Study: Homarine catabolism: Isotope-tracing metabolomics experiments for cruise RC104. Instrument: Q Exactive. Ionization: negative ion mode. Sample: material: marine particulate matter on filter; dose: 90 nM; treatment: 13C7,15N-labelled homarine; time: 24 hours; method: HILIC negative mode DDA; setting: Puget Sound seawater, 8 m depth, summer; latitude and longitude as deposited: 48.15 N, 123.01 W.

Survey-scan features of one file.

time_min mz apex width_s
1.75 277.1445 7.4e4 26
1.75 61.0169 4.6e4 8
1.75 173.0223 4.1e4 21
1.75 158.1258 3.3e4 15
1.75 279.1237 3.2e4 27
1.75 407.2074 2.4e4 18
1.75 310.2105 2.1e4 27
1.75 241.0717 2.0e4 18
1.75 317.1392 1.7e4 33
1.75 371.1349 1.4e4 15
1.75 329.1394 1.4e4 35
1.77 207.1021 9.3e4 17
1.77 153.0911 8.1e4 17
1.77 120.0556 6.4e4 11
1.77 297.1706 5.6e4 24
1.77 96.9588 5.6e4 39
1.77 136.0506 4.5e4 15
1.77 361.1656 2.7e4 32
1.77 283.1550 1.7e4 22
1.77 229.1807 1.4e4 11
1.77 108.0191 1.4e4 10
1.80 145.0509 8.2e4 9
1.80 105.0446 6.5e4 9
1.80 131.0352 5.3e4 10
1.80 133.0509 5.0e4 9
1.80 118.0399 4.9e4 11
1.80 130.0400 4.4e4 11
1.80 179.0342 3.8e4 32
1.80 265.1444 3.7e4 22
1.80 163.0617 3.5e4 9
1.80 157.0511 3.2e4 9
1.80 147.0837 2.7e4 24
1.80 175.0617 2.4e4 14
1.80 144.0557 2.3e4 6
1.80 121.0396 1.7e4 14
1.80 173.0826 1.7e4 10
1.80 133.0397 1.7e4 10
1.82 61.1150 9.4e4 10
1.82 295.1550 7.7e4 22
1.82 107.9220 5.6e4 22
1.82 212.8738 5.5e4 19
1.82 278.1479 2.1e4 14
1.82 177.0772 1.4e4 21
1.84 363.1813 5.9e4 39
1.84 211.2795 4.4e4 11
1.84 337.1656 3.9e4 33
1.84 379.1761 3.2e4 33
1.84 151.0755 2.5e4 36
1.84 165.0184 2.0e4 27
1.84 459.1871 1.8e4 15
1.84 74.0235 1.6e4 9
1.84 265.1575 1.4e4 15
1.84 135.0666 1.3e4 7
1.87 365.1967 1.1e5 32
1.87 159.0065 3.7e4 27
1.87 233.1179 2.5e4 26
1.87 169.1226 1.7e4 20
1.87 505.1928 1.6e4 24
1.87 375.1659 1.6e4 14
1.89 76.9688 6.9e4 53
1.89 195.1021 3.6e4 23
1.89 141.0911 2.6e4 11
1.89 307.1550 2.0e4 39
1.89 291.1602 1.9e4 34
1.89 309.1343 1.5e4 15
1.91 139.0754 5.6e4 18
1.91 157.0097 2.9e4 10
1.91 331.1551 1.4e4 29
1.94 209.1178 5.9e4 17
1.94 144.1101 2.8e4 22
1.94 253.1079 2.6e4 26
1.94 225.0070 2.5e4 28
1.94 179.0705 2.4e4 24
1.94 178.9021 2.3e4 25
1.94 167.0342 1.7e4 11
1.94 235.0973 1.5e4 32
1.96 277.1556 6.6e4 21
1.96 121.0283 3.2e4 17
1.96 201.1490 2.0e4 15
1.96 251.1286 1.9e4 36
1.96 193.0699 1.9e4 10
1.96 155.1067 1.7e4 35
1.98 323.1863 1.1e5 36
1.98 114.9329 6.6e4 35
1.98 327.2176 3.3e4 21
1.98 393.2282 3.3e4 15
1.98 335.1500 2.4e4 54
1.98 227.1284 1.8e4 23
1.98 193.0137 1.6e4 35
1.98 419.2074 1.5e4 18
1.98 125.0960 1.4e4 27
2.01 99.9245 9.5e4 39
2.01 137.0597 8.5e4 17
2.01 115.9195 2.5e4 18
2.01 296.1583 1.4e4 25
2.03 242.1759 4.0e4 14
2.03 61.0168 2.9e4 18
2.03 314.2085 2.6e4 14
2.03 159.0837 2.5e4 27
2.03 237.1130 2.1e4 21
2.03 156.0657 1.6e4 21
2.03 183.0114 1.4e4 18
2.05 325.2019 9.9e4 18
2.05 194.9052 7.8e4 31
2.05 141.0004 6.6e4 5
2.05 134.8935 5.2e4 48
2.05 199.1334 3.4e4 15
2.05 228.0911 3.4e4 15
2.05 136.8906 2.0e4 32
2.05 195.9052 1.8e4 31
2.07 118.9257 4.7e4 29
2.07 133.0508 4.6e4 7
2.07 66.0085 2.7e4 43
2.07 90.0085 1.9e4 13
2.07 135.0804 1.8e4 31
2.07 146.0350 1.7e4 11
2.07 108.0384 1.6e4 15
2.07 127.0501 1.6e4 20
2.07 98.0347 1.5e4 8
2.10 381.1918 5.6e4 44
2.10 212.0179 3.8e4 47
2.10 83.0490 2.6e4 11
2.12 173.0810 6.5e4 11
2.12 227.0921 6.5e4 20
2.15 61.0007 1.2e5 10
2.15 193.1074 3.6e4 9
2.15 163.0755 2.2e4 14
2.15 136.0029 2.0e4 19
2.15 209.0070 1.7e4 20
2.15 216.8529 1.4e4 6
2.17 145.0509 1.1e5 10
2.17 120.0555 9.6e4 7
2.17 133.0509 6.9e4 6
2.17 124.0505 5.6e4 11
2.17 171.0668 5.5e4 7
2.17 131.0352 5.4e4 7
2.17 163.0616 5.1e4 6
2.17 122.0348 5.0e4 6
2.17 211.2795 4.5e4 15
2.17 150.0663 4.3e4 15
2.17 159.0666 4.2e4 9
2.17 68.0129 3.7e4 14
2.17 138.0662 3.5e4 11
2.17 146.0713 3.5e4 11
2.17 95.0238 3.2e4 13
2.17 144.0557 3.2e4 7
2.17 138.0186 2.9e4 31
2.17 149.0458 2.8e4 7
2.17 172.0620 2.0e4 13
2.17 209.0816 1.9e4 28
2.17 135.0552 1.9e4 11
2.17 116.0242 1.7e4 15
2.17 172.9570 1.7e4 26
2.17 119.0603 1.6e4 20
2.17 87.0075 1.6e4 28
2.17 164.0456 1.6e4 10
2.17 110.0235 1.6e4 18
2.17 119.0239 1.6e4 34
2.17 160.0619 1.5e4 9
2.17 164.0819 1.4e4 13
2.17 138.0298 1.4e4 9
2.19 105.0446 9.7e4 7
2.19 129.0546 7.6e4 24
2.19 121.0508 7.5e4 7
2.19 86.0235 7.5e4 32
2.19 148.0506 7.3e4 7
2.19 197.1177 6.4e4 11
2.19 65.0132 6.3e4 9
2.19 118.0399 5.8e4 8
2.19 261.1277 5.6e4 15
2.19 130.0399 5.5e4 8
2.19 147.0666 5.4e4 11
2.19 263.1399 5.2e4 18
2.19 107.0239 5.1e4 18
2.19 96.0554 4.4e4 7
2.19 175.0617 4.0e4 6
2.19 108.0555 3.7e4 13
2.19 186.0777 3.4e4 8
2.19 108.0191 3.2e4 7
2.19 199.0065 3.1e4 18
2.19 255.0873 2.8e4 18
2.19 198.0780 2.6e4 11
2.19 179.0375 2.4e4 12
2.19 105.0545 2.3e4 19
2.19 111.0188 2.3e4 22
2.19 217.0417 2.3e4 12
2.19 145.0860 2.2e4 22
2.19 202.0727 1.7e4 11
2.19 161.0824 1.7e4 10
2.19 156.0557 1.6e4 10
2.19 165.0772 1.5e4 15
2.19 169.0133 1.4e4 12
2.22 375.1295 2.4e4 18
2.22 196.0245 2.2e4 8
2.22 350.1510 2.0e4 7
2.22 179.1069 1.5e4 11
2.22 61.0204 1.4e4 11
2.24 171.1018 7.1e4 29
2.24 230.1525 2.3e4 8
2.24 193.0499 1.9e4 21
